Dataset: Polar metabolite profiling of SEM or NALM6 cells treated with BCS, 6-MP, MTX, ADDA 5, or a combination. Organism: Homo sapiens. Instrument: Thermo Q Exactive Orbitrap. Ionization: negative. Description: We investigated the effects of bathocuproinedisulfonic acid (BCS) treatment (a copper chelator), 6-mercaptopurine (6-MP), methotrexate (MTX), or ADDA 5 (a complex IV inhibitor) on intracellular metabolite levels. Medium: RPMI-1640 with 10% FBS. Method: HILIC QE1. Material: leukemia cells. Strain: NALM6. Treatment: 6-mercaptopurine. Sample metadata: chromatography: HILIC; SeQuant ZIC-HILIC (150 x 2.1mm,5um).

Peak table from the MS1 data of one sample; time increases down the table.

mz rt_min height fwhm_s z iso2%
263.972 3.87 1.7e6 3 - -
148.994 3.87 1.5e6 8 - -
310.977 3.87 1.5e6 3 - -
174.099 3.87 1.5e6 13 - -
242.005 3.87 1.4e6 6 - -
201.982 3.87 1.3e6 8 - -
289.954 3.87 1.3e6 6 - -
201.997 3.87 1.3e6 8 - -
593.960 3.87 1.2e6 3 - -
178.992 3.87 1.2e6 8 - -
246.970 3.87 1.2e6 6 - -
283.987 3.87 1.1e6 8 - -
136.041 3.87 1.1e6 8 - -
237.977 3.87 9.9e5 3 - -
436.045 3.87 8.3e5 6 - -
290.967 3.87 7.8e5 10 - -
291.957 3.87 6.9e5 4 - -
154.015 3.90 1.5e6 8 - -
277.976 3.98 6.0e6 4 - -
228.979 3.98 5.4e6 6 - -
305.971 3.98 4.6e6 6 - -
260.969 3.98 4.3e6 4 - -
234.970 3.98 3.9e6 4 - -
278.984 3.98 3.8e6 6 - -
398.956 3.98 3.7e6 6 - -
225.997 3.98 3.6e6 4 - -
226.010 3.98 2.8e6 4 - -
241.974 3.98 1.6e6 4 - -
413.083 3.98 9.0e5 3 - -
199.991 3.98 7.4e5 6 - -
303.007 3.98 7.4e5 8 - -
136.041 4.00 6.3e5 6 - -
243.990 4.03 7.5e6 6 - -
259.967 4.03 1.7e6 7 - -
230.994 4.03 1.5e6 6 - -
289.983 4.03 1.2e6 3 - -
111.994 4.06 6.4e6 6 - -
124.994 4.06 6.2e6 8 - -
277.976 4.06 5.7e6 7 - -
301.012 4.06 5.6e6 10 1 -
